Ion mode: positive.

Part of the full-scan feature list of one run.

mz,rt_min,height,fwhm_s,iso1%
894.489,17.05,3.9e1,8,-
686.644,17.05,3.2e1,5,-
648.629,17.06,8.1e1,6,-
644.601,17.06,5.4e1,24,-
598.602,17.06,4.1e1,5,-
565.540,17.06,3.9e1,10,-
583.602,17.06,2.8e1,6,-
525.511,17.06,2.5e1,4,-
550.531,17.06,6.9e1,5,-
595.598,17.06,6.5e1,6,-
652.663,17.06,6.0e1,5,-
562.535,17.06,6.0e1,8,-
612.553,17.06,5.4e1,5,-
704.680,17.06,4.6e1,2,-
789.514,17.06,4.6e1,6,62
563.534,17.06,4.5e1,7,-
701.658,17.06,3.2e1,8,-
532.471,17.06,3.1e1,3,-
821.522,17.06,3.0e1,5,-
482.455,17.06,2.6e1,5,-
326.881,17.06,2.1e1,3,-
893.482,17.07,6.6e1,10,-
666.664,17.07,6.6e1,4,-
579.561,17.07,5.3e1,2,-
628.570,17.07,5.3e1,6,-
560.513,17.07,4.8e1,4,-
584.604,17.07,4.5e1,3,-
546.493,17.07,3.8e1,3,-
854.446,17.07,3.7e1,5,-
629.570,17.07,3.6e1,9,-
513.516,17.07,2.3e1,9,-
217.106,17.07,1.9e1,6,-
660.635,17.08,7.4e1,6,-
624.628,17.08,7.1e1,8,-
538.535,17.08,5.9e1,4,-
706.709,17.08,5.4e1,6,-
625.536,17.08,2.3e1,3,-
647.618,17.09,5.7e1,6,-
522.492,17.09,5.7e1,7,-
672.631,17.09,5.7e1,2,-
368.386,17.09,5.2e1,4,-
718.705,17.09,4.8e1,3,-
659.615,17.09,4.6e1,8,-
669.626,17.09,4.2e1,7,-
510.501,17.09,4.1e1,5,-
710.664,17.09,3.8e1,5,-
746.719,17.09,3.6e1,4,-
514.529,17.09,2.8e1,8,-
518.464,17.09,2.3e1,8,-
444.340,17.09,2.1e1,4,-
635.617,17.10,6.3e1,11,-
551.528,17.10,5.2e1,17,-
673.632,17.10,4.2e1,4,-
671.619,17.10,3.9e1,4,-
129.988,17.10,3.8e1,9,-
229.142,17.10,3.8e1,3,-
691.680,17.10,3.8e1,4,-
680.488,17.10,3.4e1,5,-
523.497,17.10,3.2e1,4,-
498.506,17.10,2.4e1,4,-
638.646,17.11,7.2e1,7,-
747.517,17.11,7.2e1,4,-
675.656,17.11,5.0e1,3,-
657.599,17.11,4.5e1,6,-
586.517,17.11,3.5e1,6,-
1103.744,17.11,3.4e1,3,68
640.564,17.11,3.3e1,7,-
570.481,17.11,3.0e1,4,-
544.482,17.11,2.8e1,3,-
752.714,17.11,2.3e1,6,-
648.636,17.12,8.3e1,5,-
624.639,17.12,6.5e1,7,-
736.537,17.12,4.9e1,5,-
539.531,17.12,3.2e1,9,-
545.473,17.12,2.5e1,4,-
550.523,17.12,6.9e1,5,-
587.526,17.12,3.9e1,5,-
728.701,17.12,3.3e1,3,-
689.153,17.12,3.0e1,4,-
758.725,17.12,2.7e1,4,-
541.545,17.12,2.5e1,3,-
706.697,17.13,6.4e1,4,-
658.621,17.13,6.3e1,6,-
614.554,17.13,5.8e1,4,-
574.524,17.13,5.3e1,5,-
642.576,17.13,5.2e1,7,-
600.539,17.13,4.9e1,9,-
744.724,17.13,3.6e1,8,-
602.560,17.14,6.5e1,8,-
593.569,17.14,6.2e1,5,-
656.605,17.14,6.0e1,12,-
430.913,17.14,4.5e1,3,-
553.551,17.14,4.1e1,7,-
685.198,17.14,3.5e1,6,-
612.632,17.14,3.0e1,5,-
738.687,17.14,2.7e1,4,-
509.487,17.14,2.4e1,15,-
690.658,17.15,6.3e1,4,-
674.652,17.15,6.1e1,4,-
704.688,17.15,5.5e1,5,-
508.485,17.15,3.5e1,5,-
753.710,17.15,2.1e1,4,-
702.671,17.16,5.9e1,7,-
631.591,17.16,5.4e1,8,-
682.644,17.16,5.4e1,8,-
700.656,17.16,5.1e1,5,-
663.655,17.16,4.9e1,9,-
742.694,17.16,3.5e1,11,-
726.671,17.16,3.1e1,10,-
621.606,17.17,8.0e1,18,-
588.537,17.17,6.0e1,6,-
652.673,17.17,5.6e1,4,-
655.589,17.17,3.7e1,4,-
496.488,17.17,3.6e1,5,-
860.622,17.17,2.8e1,9,-
686.199,17.17,2.5e1,5,-
774.769,17.17,2.3e1,5,-
607.586,17.17,8.0e1,24,-
619.586,17.17,6.8e1,12,-
540.541,17.17,6.3e1,6,-
273.165,17.17,4.5e1,3,-
698.657,17.17,4.5e1,7,-
859.600,17.17,4.3e1,10,-
712.654,17.17,4.0e1,13,-
537.515,17.17,3.9e1,10,-
506.463,17.17,3.1e1,9,-
519.458,17.17,2.5e1,11,-
637.636,17.18,6.9e1,16,-
647.617,17.18,6.7e1,22,-
661.637,17.18,5.8e1,12,-
560.511,17.18,5.0e1,12,-
589.540,17.18,4.7e1,21,-
710.679,17.18,4.6e1,6,-
534.507,17.18,4.5e1,3,-
598.622,17.18,3.9e1,11,-
570.588,17.18,3.9e1,9,-
535.483,17.18,3.5e1,4,-
712.667,17.18,3.1e1,5,-
667.577,17.18,3.1e1,3,-
603.556,17.19,5.9e1,25,-
732.703,17.19,4.6e1,8,-
553.542,17.19,4.3e1,3,-
508.475,17.19,3.8e1,15,-
215.125,17.19,3.1e1,8,-
731.713,17.19,2.9e1,6,-
653.677,17.19,2.8e1,3,-
676.658,17.20,8.3e1,7,63
487.356,17.20,4.2e1,8,-
669.594,17.20,3.5e1,3,-
498.497,17.20,3.2e1,5,-
633.606,17.21,6.2e1,11,-
591.557,17.21,6.2e1,14,-
642.587,17.21,5.7e1,19,-
696.669,17.21,4.9e1,5,-
546.496,17.21,4.2e1,6,-
714.665,17.21,4.0e1,3,-
487.365,17.21,3.8e1,9,-
658.616,17.22,8.3e1,7,-
630.578,17.22,7.6e1,7,-
605.567,17.22,7.6e1,9,-
688.654,17.22,7.1e1,14,-
619.596,17.22,6.9e1,4,-
694.683,17.22,6.8e1,4,-
649.638,17.22,6.2e1,9,-
553.548,17.22,5.2e1,13,-
355.281,17.22,4.8e1,10,-
401.937,17.22,3.4e1,13,-
644.607,17.23,7.4e1,3,-
562.526,17.23,7.3e1,22,-
577.543,17.23,6.5e1,8,-
656.596,17.23,6.3e1,14,-
522.501,17.23,5.7e1,18,-
443.325,17.23,5.5e1,19,-
748.714,17.23,4.5e1,7,-
559.494,17.23,3.1e1,13,-
653.570,17.23,3.0e1,5,-
571.491,17.23,2.8e1,5,-
557.482,17.23,2.5e1,6,-
509.476,17.23,2.4e1,7,-
581.577,17.23,7.3e1,24,-
614.551,17.23,6.2e1,8,-
702.679,17.23,5.5e1,9,-
670.616,17.23,5.4e1,6,-
572.509,17.23,3.9e1,22,-
685.627,17.23,3.5e1,7,-
541.553,17.23,2.9e1,8,-
514.516,17.23,2.4e1,6,-
521.486,17.23,2.4e1,4,-
646.610,17.24,7.7e1,4,-
633.592,17.24,7.1e1,5,-
704.686,17.24,6.8e1,10,-
661.628,17.24,5.7e1,7,-
567.565,17.24,5.6e1,14,-
574.526,17.24,5.6e1,8,-
520.476,17.24,4.3e1,10,-
508.488,17.24,3.6e1,5,-
511.505,17.24,2.9e1,5,-
619.432,17.24,2.6e1,5,-
725.677,17.24,2.5e1,4,-
628.572,17.25,5.6e1,8,-
